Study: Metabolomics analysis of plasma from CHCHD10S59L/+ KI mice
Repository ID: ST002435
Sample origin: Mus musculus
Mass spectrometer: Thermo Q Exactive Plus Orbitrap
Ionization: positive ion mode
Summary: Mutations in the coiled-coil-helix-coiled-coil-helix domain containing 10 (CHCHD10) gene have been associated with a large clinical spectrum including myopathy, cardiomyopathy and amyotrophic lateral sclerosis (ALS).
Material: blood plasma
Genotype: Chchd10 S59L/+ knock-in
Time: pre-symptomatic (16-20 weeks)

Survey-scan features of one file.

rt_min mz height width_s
1.37 697.844 5.4e5 4
1.37 826.602 5.4e5 2
1.37 615.959 4.7e5 2
1.38 280.228 2.2e6 2
1.38 100.113 2.1e6 3
1.38 71.050 1.5e6 3
1.38 590.429 1.4e6 2
1.38 512.417 1.4e6 2
1.38 85.066 1.4e6 5
1.38 167.107 1.1e6 6
1.38 629.797 1.1e6 3
1.38 710.518 9.5e5 3
1.38 754.559 9.0e5 2
1.38 182.118 7.2e5 5
1.38 692.844 7.2e5 3
1.38 745.881 7.2e5 2
1.38 463.355 6.8e5 2
1.38 790.574 6.6e5 3
1.38 73.066 6.3e5 4
1.38 224.129 6.0e5 5
1.38 547.075 5.6e5 2
1.38 285.255 4.8e5 2
1.38 108.081 4.6e5 5
1.38 395.328 4.5e5 1
1.38 533.316 1.7e6 2
1.38 115.055 1.5e6 2
1.38 251.186 1.4e6 3
1.38 595.774 1.4e6 2
1.38 516.300 1.3e6 2
1.38 283.239 1.3e6 2
1.38 725.037 1.3e6 3
1.38 244.155 1.2e6 9
1.38 614.486 1.1e6 2
1.38 731.542 1.0e6 2
1.38 584.475 1.0e6 2
1.38 80.050 1.0e6 3
1.38 581.099 9.6e5 3
1.38 610.450 9.0e5 2
1.38 819.596 9.0e5 2
1.38 630.464 8.9e5 3
1.38 69.071 8.4e5 3
1.38 760.562 8.1e5 2
1.38 659.985 7.9e5 2
1.38 546.310 7.7e5 2
1.38 426.322 7.3e5 1
1.38 103.055 7.1e5 5
1.38 608.448 6.9e5 3
1.38 283.075 6.9e5 3
1.38 776.571 6.8e5 2
1.38 102.092 6.4e5 3
1.38 542.737 5.5e5 2
1.38 361.141 4.7e5 2
1.38 673.500 2.4e6 2
1.38 570.459 2.1e6 2
1.38 659.484 2.0e6 2
1.38 804.590 2.0e6 2
1.38 746.547 1.9e6 3
1.38 159.102 1.7e6 3
1.38 397.308 1.7e6 2
1.38 695.513 1.6e6 3
1.38 395.292 1.6e6 2
1.38 359.256 1.6e6 2
1.38 171.115 1.5e6 3
1.38 189.113 1.5e6 3
1.38 688.505 1.5e6 3
1.38 330.265 1.4e6 4
1.38 739.538 1.4e6 2
1.38 615.121 1.4e6 2
1.38 637.471 1.4e6 2
1.38 322.250 1.3e6 2
1.38 546.402 1.3e6 3
1.38 100.076 1.3e6 5
1.38 329.244 1.2e6 1
1.38 649.478 1.1e6 3
1.38 556.443 1.1e6 2
1.38 561.751 9.4e5 2
1.38 673.163 9.2e5 3
1.38 625.125 8.6e5 2
1.38 600.470 8.3e5 2
1.38 658.486 8.3e5 3
1.38 375.263 7.7e5 3
1.38 540.448 7.7e5 2
1.38 707.853 7.7e5 2
1.38 634.470 7.5e5 3
1.38 571.754 7.5e5 3
1.38 140.107 6.8e5 7
1.38 106.074 6.8e5 3
1.38 673.829 6.7e5 2
1.38 82.066 6.6e5 3
1.38 83.050 6.3e5 4
1.38 558.347 6.1e5 2
1.38 255.207 5.9e5 2
1.38 863.133 5.7e5 2
1.38 329.208 5.4e5 2
1.38 523.056 5.3e5 2
1.38 703.022 5.0e5 3
1.38 211.114 4.7e5 4
1.38 537.732 4.4e5 1
1.38 319.166 4.3e5 2
1.38 682.504 4.0e5 2
1.39 355.260 2.4e6 3
1.39 263.201 2.1e6 2
1.39 775.569 1.8e6 3
1.39 768.561 1.6e6 1
1.39 644.476 1.6e6 3
1.39 264.233 1.5e6 2
1.39 782.578 1.4e6 3
1.39 717.526 1.4e6 3
1.39 666.492 1.3e6 2
1.39 797.582 1.3e6 2
1.39 653.816 1.3e6 2
1.39 336.254 1.0e6 2
1.39 619.792 1.0e6 2
1.39 600.780 1.0e6 3
1.39 687.838 1.0e6 2
1.39 212.129 1.0e6 4
1.39 337.250 9.6e5 3
1.39 438.299 9.5e5 2
1.39 591.102 9.4e5 3
1.39 383.291 9.1e5 2
1.39 668.492 9.1e5 1
1.39 379.260 8.8e5 2
1.39 161.096 8.8e5 3
1.39 238.064 8.5e5 3
1.39 711.019 8.1e5 2
1.39 639.140 8.0e5 2
1.39 674.001 7.9e5 3
1.39 669.160 7.9e5 1
1.39 132.081 7.2e5 3
1.39 113.097 7.1e5 3
1.39 485.291 6.8e5 3
1.39 722.196 6.7e5 2
1.39 664.488 6.7e5 2
1.39 379.297 6.7e5 3
1.39 805.592 6.7e5 3
1.39 736.538 6.3e5 2
1.39 690.509 5.4e5 2
1.39 321.182 4.7e5 3
1.39 129.070 4.6e5 2
1.39 683.502 4.4e5 3
1.39 369.276 2.1e6 3
1.39 307.239 1.7e6 2
1.39 295.239 1.7e6 3
1.39 724.535 1.6e6 3
1.39 811.598 1.5e6 3
1.39 576.427 1.4e6 3
1.39 753.557 1.4e6 3
1.39 245.191 1.1e6 2
1.39 707.187 1.1e6 3
1.39 557.414 1.0e6 3
1.39 663.821 9.4e5 2
1.39 702.520 9.4e5 3
1.39 683.167 9.3e5 2
1.39 630.131 9.3e5 3
1.39 368.300 7.4e5 3
1.39 586.102 7.4e5 3
1.39 678.169 6.9e5 3
1.39 658.513 6.7e5 2
1.39 257.267 6.4e5 5
1.39 157.134 6.3e5 2
1.39 178.123 5.7e5 3
1.39 649.813 5.6e5 3
1.39 760.891 5.6e5 2
1.39 227.180 5.5e5 3
1.39 409.190 5.2e5 2
1.39 606.112 4.9e5 2
1.39 324.266 4.8e5 2
1.39 403.295 4.6e5 2
1.39 189.128 4.4e5 2
1.40 247.206 9.4e5 3
1.40 242.076 8.8e5 2
1.40 357.276 5.6e5 2
1.40 278.213 4.9e5 2
1.40 383.255 4.9e5 2
1.40 492.381 4.1e5 2
1.40 459.342 5.8e5 2
1.40 361.248 5.7e5 3
1.40 217.192 4.8e5 7
1.40 364.230 3.2e5 9
1.41 383.303 1.5e6 3
1.41 496.274 6.1e5 3
1.41 601.440 6.0e5 3
1.41 287.165 4.9e5 2
1.41 144.102 1.9e6 6
1.41 276.197 1.8e6 5
1.41 259.170 1.6e6 3
1.41 317.063 1.4e6 3
1.41 223.053 1.1e6 2
1.41 600.446 9.1e5 4
1.41 336.229 7.9e5 3
1.41 127.076 7.4e5 6
1.41 110.097 6.4e5 10
1.41 434.268 5.6e5 3
1.41 304.192 4.9e5 3
1.41 184.986 3.9e5 3
1.41 139.988 3.8e5 7
1.41 120.102 3.5e5 29
1.41 249.186 3.4e5 3
1.42 277.181 1.1e6 5
1.42 248.202 9.8e5 4
1.42 397.271 8.9e5 7
1.42 250.217 6.3e5 3
1.42 138.092 5.7e5 3
1.42 363.265 4.2e5 1
1.42 305.176 3.7e5 15
1.42 258.186 7.2e5 3
1.42 106.066 3.3e5 5
1.42 227.176 1.4e6 6
1.42 170.141 5.1e5 1
1.42 518.358 4.3e5 3
1.42 412.318 4.2e5 3
1.43 193.144 6.1e5 6
1.43 518.396 3.4e5 3
1.44 139.076 1.4e6 7
1.44 151.076 8.3e5 7
1.44 238.100 4.4e5 5
1.44 150.092 3.3e5 9
1.44 349.190 7.5e5 5
1.44 369.287 6.3e5 13
1.44 377.185 5.5e5 5
1.45 67.055 1.4e6 3
1.45 237.170 4.6e5 5
1.45 104.046 4.4e5 6
1.45 398.275 4.4e5 4
1.45 205.098 3.5e5 6
1.45 233.186 1.8e6 4
1.45 155.082 4.0e5 3
1.45 385.291 3.8e5 4
1.46 247.108 1.4e6 7
1.46 365.185 4.5e5 3
1.46 206.082 3.4e5 5
1.46 310.202 1.3e6 6
1.46 299.234 1.1e6 6
1.46 326.217 6.0e5 5
1.46 201.103 4.1e5 6
1.46 275.165 4.1e5 6
1.46 159.092 3.8e5 5
1.46 128.107 1.2e6 9
1.46 147.052 5.6e5 6
1.46 131.050 5.1e5 6
1.46 130.025 5.1e5 7
1.47 292.192 1.0e6 13
1.47 168.102 8.0e5 9
1.47 86.097 4.4e5 5
1.47 113.060 3.9e5 8
1.47 397.282 3.4e5 5
1.48 323.207 9.4e5 9
1.48 169.086 4.0e5 9
1.48 410.268 3.6e5 11
1.48 343.260 1.7e6 6
1.48 310.222 1.0e6 7
1.48 361.231 7.5e5 2
1.48 468.381 6.6e5 4
1.48 188.071 5.4e5 7
1.49 315.192 4.9e5 7
1.49 365.243 4.0e5 12
1.49 277.119 3.5e5 6
1.49 81.071 1.9e6 2
1.49 233.093 6.4e5 7
1.49 130.066 6.2e5 5
1.49 371.217 3.3e5 3
1.50 186.113 1.3e6 9
1.50 265.165 1.2e6 5
1.50 176.071 4.0e5 3
1.50 67.055 1.2e6 3
1.51 125.060 3.6e5 6
1.51 106.037 3.5e5 4
1.52 114.092 2.4e6 1
1.52 400.154 8.8e5 11
1.52 337.250 8.1e5 7
1.52 158.154 5.8e5 8
1.52 72.045 5.0e5 3
1.52 196.061 1.1e6 4
1.52 195.085 7.0e5 4
1.52 245.191 5.9e5 4
1.52 482.295 3.5e5 6
1.53 208.097 1.3e6 5
1.53 307.239 7.1e5 6
1.53 398.339 6.5e5 6
1.53 325.095 5.7e5 5
1.53 347.125 4.6e5 5
1.53 209.093 4.3e5 5
1.53 500.305 3.4e5 16
1.53 81.071 1.2e6 5
1.53 142.087 6.7e5 14
1.53 349.177 4.8e5 7
1.53 159.117 3.6e5 3
1.54 166.087 1.1e6 7
1.54 223.989 5.7e5 7
1.54 162.092 4.7e5 5
1.54 374.209 4.7e5 7
1.54 72.045 4.6e5 7
1.54 241.192 4.5e5 5
1.54 131.071 4.2e5 7
1.54 122.032 3.8e5 3
1.54 295.239 1.4e6 11
1.54 243.171 3.8e5 10
1.54 325.408 3.4e5 5
1.54 207.123 6.2e5 3
1.54 532.332 4.8e5 4
1.55 301.213 2.1e6 6
1.55 222.069 1.5e6 8
1.55 151.039 7.8e5 3
1.55 205.042 6.1e5 8
1.55 224.066 5.6e5 7
1.55 200.128 4.4e5 13
1.55 246.134 3.9e5 5
1.55 169.978 7.9e5 6
1.55 113.964 6.3e5 4
1.55 128.951 6.0e5 5
1.56 172.097 9.9e5 5
1.57 251.103 2.0e6 4
1.57 387.141 1.3e6 10
1.57 167.071 7.2e5 5
1.57 239.149 4.0e5 13
1.57 135.056 3.4e5 4
1.57 154.991 3.4e5 5
1.57 223.155 3.3e5 6
1.58 202.108 2.0e6 4
1.58 388.134 1.8e6 10
1.58 184.097 1.8e6 6
1.58 181.061 1.7e6 3
1.58 127.051 7.7e5 6
1.58 409.190 3.5e5 5
1.58 302.217 3.4e5 6
1.58 238.108 6.9e5 5
1.58 260.150 6.8e5 3
1.58 242.100 5.4e5 3
1.58 397.282 3.3e5 5
1.59 136.076 5.3e5 7
1.59 289.101 3.9e5 6
1.59 67.055 8.7e5 8
1.59 195.123 4.0e5 15
1.59 261.124 1.6e6 8
1.59 301.177 1.2e6 6
1.59 239.140 1.1e6 4
1.60 106.087 1.7e6 58
1.60 288.196 5.4e5 10
1.60 384.287 2.0e6 6
1.60 225.113 4.7e5 4
1.60 389.138 4.4e5 10
1.60 334.120 4.4e5 10
1.60 224.092 3.9e5 3
1.60 281.197 3.8e5 4
1.61 242.139 2.3e6 5
1.61 363.227 1.6e6 5
1.61 95.086 1.4e6 14
1.61 295.109 1.2e6 9
1.61 267.135 1.2e6 5
1.61 326.217 1.2e6 9
1.61 83.050 7.7e5 4
1.61 129.092 5.4e5 5
1.61 170.082 3.5e5 10
1.61 372.287 1.7e6 6
1.61 146.118 1.5e6 5
1.61 452.313 3.6e5 9
1.61 319.185 3.2e5 2
1.62 224.129 7.1e5 6
1.62 371.255 4.2e5 13
1.62 337.213 1.1e6 13
1.62 379.222 7.1e5 6
1.62 309.192 5.3e5 5
1.62 207.058 5.1e5 8
1.62 134.097 3.3e5 5
1.63 240.160 9.8e5 4
1.63 342.276 5.0e5 7
1.63 224.084 1.3e6 10
1.63 149.101 6.8e5 38
1.63 97.040 6.1e5 5
1.63 117.055 3.6e5 4
1.63 86.061 1.3e6 16
1.63 358.271 3.6e5 7
1.63 280.192 3.3e5 12
1.64 251.150 7.9e5 4
1.64 370.271 4.0e5 5
1.64 269.187 3.8e5 6
1.64 454.365 1.3e6 7
1.64 171.121 9.8e5 7
1.64 307.211 9.3e5 9
1.64 93.071 6.1e5 12
1.64 226.081 5.0e5 7
1.64 138.128 4.9e5 7
1.65 313.213 2.3e6 9
1.65 135.081 2.3e6 6
1.65 338.245 1.7e6 6
1.65 152.107 1.2e6 7
1.65 402.298 8.9e5 4
1.65 311.198 6.6e5 6
1.65 156.139 6.3e5 7
1.65 308.187 5.0e5 8
1.65 209.139 5.0e5 5
1.65 380.255 3.5e5 2
1.65 321.218 1.8e6 10
1.65 343.224 1.0e6 11
1.65 295.203 1.0e6 8
1.65 192.069 9.9e5 4
1.65 340.213 9.8e5 7
1.65 237.160 8.3e5 7
1.65 283.202 7.9e5 8
1.65 194.118 6.9e5 34
